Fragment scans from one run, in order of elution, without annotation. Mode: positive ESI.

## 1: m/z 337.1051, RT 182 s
(337.104,1.00) (171.133,0.16) (109.102,0.14) (247.026,0.14) (276.146,0.14) (329.083,0.14) (315.000,0.13) (278.030,0.11) (175.036,0.11) (195.014,0.10) (198.981,0.10) (319.196,0.10) (313.939,0.08) (291.123,0.07) (300.025,0.06) (245.026,0.05)

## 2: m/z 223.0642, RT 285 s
(223.065,1.00) (144.972,0.18) (209.010,0.18) (216.223,0.17) (140.065,0.16) (198.142,0.16) (214.980,0.15) (189.009,0.14) (113.985,0.14) (167.974,0.13) (184.835,0.13) (200.044,0.13) (201.982,0.13) (210.005,0.13) (151.090,0.13) (198.020,0.12) (101.950,0.11) (185.025,0.11) (164.006,0.11) (216.906,0.11) (105.032,0.10) (212.107,0.10)

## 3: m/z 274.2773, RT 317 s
(256.267,1.00) (191.072,0.49) (228.079,0.35) (106.083,0.33) (203.050,0.30) (243.985,0.28) (252.958,0.23)

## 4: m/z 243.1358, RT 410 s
(243.134,1.00) (200.965,0.13) (207.009,0.13) (147.053,0.12) (176.029,0.11) (214.986,0.11) (191.983,0.11) (204.023,0.10) (203.036,0.09) (113.962,0.08) (129.996,0.08) (158.010,0.07) (107.969,0.07) (117.052,0.07) (186.014,0.06) (195.966,0.06) (220.910,0.06) (140.995,0.06) (226.021,0.06) (228.971,0.06) (177.950,0.05) (218.098,0.04)

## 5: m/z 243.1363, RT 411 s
(243.138,1.00) (222.968,0.17) (128.988,0.13) (146.043,0.13) (215.994,0.13) (175.048,0.13) (147.000,0.12) (157.031,0.12) (197.005,0.11) (162.008,0.10) (207.053,0.10) (97.988,0.10) (144.999,0.09) (157.001,0.09) (220.024,0.09) (113.989,0.09) (137.046,0.09) (231.992,0.09) (237.080,0.09) (202.895,0.08) (218.038,0.08) (222.001,0.08)

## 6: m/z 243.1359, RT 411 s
(243.136,1.00) (210.085,0.17) (230.081,0.13) (169.101,0.12) (177.015,0.12) (219.956,0.12) (189.035,0.12) (230.999,0.08) (200.846,0.08) (134.012,0.07) (140.961,0.07) (186.924,0.07) (219.022,0.07) (232.931,0.07) (200.967,0.05)

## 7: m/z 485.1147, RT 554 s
(485.116,1.00) (419.884,0.05) (470.553,0.05) (371.459,0.04) (475.083,0.04) (446.212,0.04) (332.862,0.04) (358.078,0.04) (453.079,0.04) (421.129,0.04) (347.968,0.04) (335.963,0.03) (226.041,0.03) (294.916,0.03) (372.954,0.03) (457.303,0.03) (284.909,0.03) (430.082,0.03) (442.827,0.03) (304.814,0.03) (367.903,0.03) (400.807,0.03)

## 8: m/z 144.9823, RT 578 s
(121.967,1.00) (144.984,0.71) (131.956,0.24) (84.960,0.22)

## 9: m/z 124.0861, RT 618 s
(124.087,1.00) (124.039,0.35) (122.968,0.06) (123.962,0.06) (123.948,0.04)

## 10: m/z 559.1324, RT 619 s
(559.133,1.00) (355.069,0.03) (225.043,0.03) (390.839,0.02) (195.962,0.02) (247.866,0.02) (495.141,0.02) (299.059,0.02) (222.854,0.02) (209.012,0.02) (331.925,0.01) (373.085,0.01) (497.846,0.01) (517.222,0.01) (135.047,0.01) (508.703,0.01) (547.988,0.01) (288.996,0.01) (283.053,0.01) (341.115,0.01) (371.058,0.01) (374.092,0.01)

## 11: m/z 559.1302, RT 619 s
(559.129,1.00) (504.203,0.02) (168.035,0.02) (223.049,0.02) (357.070,0.02) (374.096,0.02) (356.094,0.02) (423.772,0.02) (291.987,0.02) (225.055,0.02) (516.924,0.02) (518.867,0.01) (269.980,0.01) (441.960,0.01) (517.780,0.01) (99.854,0.01) (371.116,0.01) (486.182,0.01) (534.900,0.01) (553.664,0.01) (487.743,0.01) (358.067,0.01)

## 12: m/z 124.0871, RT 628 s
(124.086,1.00) (84.958,0.09)

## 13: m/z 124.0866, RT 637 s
(124.088,1.00) (115.963,0.08)

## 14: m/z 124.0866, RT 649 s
(124.087,1.00) (123.093,0.36) (123.963,0.18) (124.127,0.14) (124.035,0.08) (123.946,0.08)

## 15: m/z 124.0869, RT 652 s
(124.087,1.00) (123.964,0.16) (124.035,0.12) (123.092,0.09)

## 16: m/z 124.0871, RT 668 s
(124.087,1.00) (123.964,0.44) (123.093,0.09) (124.034,0.09) (124.163,0.04)

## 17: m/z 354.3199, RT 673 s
(331.307,1.00) (354.317,0.96) (332.305,0.30) (330.883,0.24) (313.301,0.18) (349.316,0.17) (152.088,0.15) (180.918,0.13) (75.025,0.13) (158.992,0.13) (173.989,0.13) (261.902,0.13) (295.273,0.11) (333.299,0.11) (89.046,0.11) (331.234,0.10) (113.132,0.10) (293.910,0.10) (99.061,0.09) (149.094,0.09) (90.975,0.09) (243.099,0.09)

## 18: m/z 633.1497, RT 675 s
(633.152,1.00) (357.071,0.06) (447.113,0.05) (374.099,0.04) (289.013,0.03) (372.093,0.03) (371.120,0.03) (631.465,0.03) (266.994,0.02) (297.060,0.02) (371.058,0.02) (224.054,0.02) (343.016,0.02) (435.071,0.02) (268.860,0.02) (300.065,0.02) (355.059,0.02) (373.092,0.02) (431.086,0.02) (592.992,0.02)

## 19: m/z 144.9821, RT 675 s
(144.981,1.00) (121.965,0.79) (123.965,0.22) (131.962,0.12) (85.043,0.08) (132.964,0.08) (133.934,0.07) (102.065,0.06) (122.970,0.05)

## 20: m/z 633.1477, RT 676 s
(633.148,1.00) (373.101,0.04) (194.035,0.02) (225.050,0.02) (300.075,0.01) (227.052,0.01) (153.970,0.01) (299.059,0.01) (431.089,0.01) (477.816,0.01) (224.075,0.01) (285.007,0.01) (299.084,0.01) (302.063,0.01) (307.849,0.01) (309.171,0.01) (357.073,0.01) (375.089,0.01) (585.967,0.01) (371.078,0.01) (193.085,0.01) (298.896,0.01)

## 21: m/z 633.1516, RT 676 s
(633.152,1.00) (372.106,0.03) (573.065,0.03) (224.065,0.03) (237.991,0.03) (216.001,0.02) (209.914,0.02) (295.888,0.02) (184.980,0.02) (395.072,0.02) (429.907,0.02) (431.098,0.02) (448.113,0.02) (449.123,0.02) (581.059,0.02) (631.535,0.02) (141.991,0.01) (306.368,0.01) (355.096,0.01) (396.953,0.01) (371.089,0.01) (523.283,0.01)

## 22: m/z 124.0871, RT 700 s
(124.087,1.00) (124.037,0.20) (123.964,0.17) (123.093,0.13) (123.076,0.08) (122.970,0.05)

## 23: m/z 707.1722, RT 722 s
(707.170,1.00) (373.086,0.02) (457.794,0.02) (482.978,0.02) (301.049,0.01) (241.099,0.01) (141.006,0.01) (228.047,0.01) (218.953,0.01) (177.017,0.01) (448.105,0.01) (594.773,0.01) (225.042,0.01) (414.271,0.01) (447.135,0.01) (244.173,0.01) (356.069,0.01) (302.058,0.01) (452.963,0.01) (162.902,0.01) (223.073,0.01) (284.030,0.01)

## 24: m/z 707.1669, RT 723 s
(707.168,1.00) (372.095,0.03) (371.103,0.02) (645.416,0.02) (373.093,0.02) (268.013,0.02) (238.954,0.02) (342.845,0.02) (356.077,0.02) (376.748,0.02) (609.010,0.02) (267.862,0.02) (580.262,0.02) (297.091,0.01) (430.848,0.01) (527.698,0.01) (556.932,0.01) (653.214,0.01) (322.926,0.01) (355.075,0.01) (358.063,0.01) (168.030,0.01)

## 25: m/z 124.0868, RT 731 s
(124.087,1.00) (123.966,0.13) (123.091,0.12) (124.037,0.06) (123.074,0.02)

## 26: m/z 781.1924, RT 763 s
(781.187,1.00) (373.099,0.08) (371.105,0.04) (299.070,0.03) (285.007,0.03) (372.106,0.03) (361.036,0.03) (225.041,0.02) (355.066,0.02) (281.055,0.02) (267.005,0.02) (431.082,0.02) (300.068,0.02) (374.105,0.02) (225.065,0.02) (409.008,0.02) (306.874,0.02) (757.008,0.02) (504.114,0.02) (223.057,0.02) (564.710,0.02) (565.856,0.02)

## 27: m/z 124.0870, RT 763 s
(124.087,1.00) (123.964,0.13) (123.092,0.12) (124.038,0.06)

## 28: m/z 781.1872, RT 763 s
(781.187,1.00) (299.057,0.06) (356.075,0.06) (355.088,0.04) (227.044,0.04) (779.490,0.03) (371.095,0.03) (288.006,0.03) (372.111,0.03) (190.037,0.03) (285.010,0.03) (300.077,0.03) (431.079,0.03) (281.052,0.02) (445.267,0.02) (150.049,0.02) (447.118,0.02) (191.899,0.02) (268.990,0.02) (375.867,0.02) (225.045,0.02) (251.989,0.02)

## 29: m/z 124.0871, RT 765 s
(124.087,1.00) (115.960,0.01)

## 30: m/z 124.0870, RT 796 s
(124.087,1.00) (75.920,0.01)

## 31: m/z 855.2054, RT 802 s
(855.206,1.00) (371.100,0.11) (299.061,0.09) (372.105,0.09) (357.068,0.08) (445.122,0.08) (446.127,0.07) (447.116,0.07) (355.079,0.06) (359.029,0.05) (356.069,0.05) (297.087,0.05) (358.071,0.05) (286.014,0.04) (225.047,0.04) (240.102,0.04) (300.066,0.03) (504.123,0.03) (360.033,0.03) (281.055,0.03) (373.097,0.03) (629.018,0.03)

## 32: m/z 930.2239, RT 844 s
(930.225,1.00) (357.066,0.31) (285.018,0.22) (355.071,0.17) (273.919,0.13) (356.134,0.13) (713.710,0.12) (446.149,0.11) (301.073,0.10) (375.075,0.10) (788.963,0.10) (268.000,0.10) (431.087,0.10) (286.009,0.09) (374.104,0.09) (540.966,0.09) (332.969,0.09) (589.310,0.09) (891.990,0.08) (521.031,0.08) (212.252,0.08) (343.015,0.08)

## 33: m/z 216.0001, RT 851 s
(173.989,1.00) (87.976,0.71) (174.990,0.25) (90.977,0.23) (206.131,0.16) (174.953,0.12) (216.000,0.12) (169.944,0.12) (211.093,0.12) (197.118,0.10) (149.069,0.09) (143.958,0.09) (199.077,0.08) (202.098,0.08) (80.948,0.05)

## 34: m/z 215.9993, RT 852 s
(173.990,1.00) (87.976,0.47) (216.001,0.28) (90.973,0.13) (206.085,0.09) (192.006,0.08) (161.971,0.08) (212.037,0.08) (107.967,0.07) (80.948,0.06) (144.115,0.06) (173.014,0.06) (205.094,0.06) (211.105,0.05) (88.084,0.05)

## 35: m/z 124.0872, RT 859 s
(124.087,1.00) (107.061,0.04)

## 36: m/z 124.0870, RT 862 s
(124.087,1.00) (83.058,0.03)

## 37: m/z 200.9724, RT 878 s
(200.973,1.00) (177.979,0.36) (177.960,0.26) (118.965,0.21) (150.957,0.20) (153.957,0.17) (159.965,0.15) (120.958,0.13) (157.990,0.12) (158.985,0.12) (135.960,0.11) (187.960,0.10) (155.973,0.10) (156.982,0.10) (113.932,0.10) (176.989,0.10) (178.959,0.10) (195.988,0.08) (169.955,0.07) (172.946,0.07) (174.952,0.06) (175.000,0.06)

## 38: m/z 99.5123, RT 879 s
(97.010,1.00) (88.005,0.50) (98.008,0.24) (89.002,0.05) (83.997,0.05) (78.999,0.04) (97.095,0.04) (79.995,0.04) (74.934,0.03) (92.948,0.03) (97.082,0.02)

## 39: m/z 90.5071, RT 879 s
(88.003,1.00) (89.003,0.26) (79.000,0.16) (83.996,0.03) (74.937,0.03)

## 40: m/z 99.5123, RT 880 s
(97.009,1.00) (88.005,0.53) (98.007,0.29) (78.999,0.13) (89.002,0.11) (92.948,0.06) (79.997,0.06) (87.002,0.06) (83.997,0.05) (84.995,0.04) (91.990,0.04)

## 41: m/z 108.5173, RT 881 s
(98.011,1.00) (87.002,0.57) (95.009,0.37) (89.950,0.20) (96.009,0.18) (95.029,0.13) (96.079,0.13) (85.006,0.09)

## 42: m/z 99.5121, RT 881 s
(88.003,1.00) (97.010,0.95) (98.008,0.44) (97.028,0.40) (96.010,0.28) (88.059,0.19) (79.998,0.14) (79.000,0.12) (89.089,0.12) (76.935,0.12) (83.999,0.11) (87.003,0.10) (89.003,0.10) (90.939,0.08)

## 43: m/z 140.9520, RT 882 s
(140.951,1.00) (116.979,0.18) (98.899,0.09) (99.949,0.07) (132.958,0.07) (133.973,0.07) (90.929,0.06) (119.955,0.06) (113.962,0.06) (129.950,0.06) (97.971,0.05) (98.976,0.05) (117.977,0.05) (99.985,0.05) (109.026,0.05) (135.957,0.05) (133.952,0.04) (117.944,0.04) (90.948,0.04) (114.931,0.03) (116.908,0.03)

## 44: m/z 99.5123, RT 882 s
(97.009,1.00) (87.004,0.75) (88.003,0.71) (78.997,0.54) (96.011,0.28) (98.007,0.20) (90.948,0.17) (97.030,0.17) (77.999,0.13) (79.017,0.10) (88.998,0.09) (83.999,0.07) (88.024,0.07)

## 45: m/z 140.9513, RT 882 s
(140.952,1.00) (118.945,0.16) (128.954,0.10) (113.965,0.10) (131.952,0.09) (98.977,0.08) (118.965,0.07) (119.949,0.07) (129.964,0.06) (129.041,0.06) (100.942,0.05) (115.943,0.05) (117.943,0.05) (106.942,0.04) (111.980,0.04) (134.999,0.04) (110.961,0.03) (117.989,0.03) (139.023,0.03) (116.983,0.03) (98.896,0.03)

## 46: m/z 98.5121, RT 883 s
(87.003,1.00) (96.009,0.37) (88.004,0.16) (82.997,0.05) (79.018,0.04) (89.965,0.04) (90.948,0.03) (92.997,0.03) (95.006,0.03)

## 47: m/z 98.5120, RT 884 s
(87.004,1.00) (96.009,0.90) (97.009,0.28) (77.999,0.24) (95.011,0.24) (86.007,0.20) (88.023,0.08) (82.996,0.08) (88.002,0.05)

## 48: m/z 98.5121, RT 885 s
(96.009,1.00) (87.004,0.64) (86.009,0.14) (88.020,0.08) (79.018,0.07) (77.006,0.05) (78.000,0.05) (96.982,0.05) (79.000,0.04) (86.894,0.04) (90.944,0.04) (97.001,0.03) (88.000,0.03) (88.953,0.03)

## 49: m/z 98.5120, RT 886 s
(87.004,1.00) (96.009,0.50) (97.009,0.26) (88.023,0.12) (95.014,0.11) (79.019,0.11) (88.003,0.10) (88.955,0.06) (86.006,0.05)

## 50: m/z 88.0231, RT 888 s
(77.998,1.00) (86.490,0.51) (86.006,0.39) (77.565,0.37)

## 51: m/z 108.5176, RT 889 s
(87.005,1.00) (96.011,0.28) (97.028,0.25) (86.007,0.18) (106.032,0.18) (90.948,0.17) (105.016,0.15) (77.998,0.11) (95.992,0.08) (90.006,0.07) (98.017,0.07) (87.083,0.06) (89.013,0.06) (85.052,0.05) (87.112,0.04) (97.989,0.04) (86.863,0.04)

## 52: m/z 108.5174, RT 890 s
(87.004,1.00) (96.009,0.48) (86.005,0.35) (77.997,0.31) (85.043,0.09) (98.015,0.09) (77.001,0.08) (97.030,0.06) (96.045,0.04)

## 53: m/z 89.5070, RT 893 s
(87.004,1.00) (86.007,0.07) (78.000,0.05)

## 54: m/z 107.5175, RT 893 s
(86.006,1.00) (97.027,0.72) (87.005,0.27) (95.015,0.20) (88.929,0.18)

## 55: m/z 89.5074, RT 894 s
(87.004,1.00) (86.006,0.14) (77.998,0.08)

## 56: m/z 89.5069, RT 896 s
(87.004,1.00) (77.998,0.11) (86.007,0.10)

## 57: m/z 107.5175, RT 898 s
(87.004,1.00) (96.010,0.35) (99.947,0.17) (86.006,0.13) (90.947,0.06) (78.005,0.06) (100.944,0.05) (82.995,0.04) (96.110,0.04) (95.013,0.03) (97.953,0.02)

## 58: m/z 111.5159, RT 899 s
(87.004,1.00) (96.010,0.30) (90.947,0.18) (77.999,0.18) (99.948,0.12) (98.007,0.07) (109.945,0.05) (99.016,0.05) (97.010,0.05) (100.945,0.05) (98.949,0.04) (79.996,0.03) (101.961,0.03) (88.953,0.03) (78.920,0.02) (83.993,0.02)

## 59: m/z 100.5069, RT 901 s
(87.004,1.00) (78.000,0.32) (88.004,0.16) (90.946,0.15) (82.996,0.11) (97.057,0.10) (96.936,0.09) (98.941,0.08) (91.948,0.07) (88.997,0.07) (98.011,0.07) (81.937,0.06) (76.931,0.05) (98.972,0.05) (84.945,0.04)

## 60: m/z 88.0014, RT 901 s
(88.003,1.00) (81.941,0.30)

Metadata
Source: Citrus medica
Acquired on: maXis 4G
Preparation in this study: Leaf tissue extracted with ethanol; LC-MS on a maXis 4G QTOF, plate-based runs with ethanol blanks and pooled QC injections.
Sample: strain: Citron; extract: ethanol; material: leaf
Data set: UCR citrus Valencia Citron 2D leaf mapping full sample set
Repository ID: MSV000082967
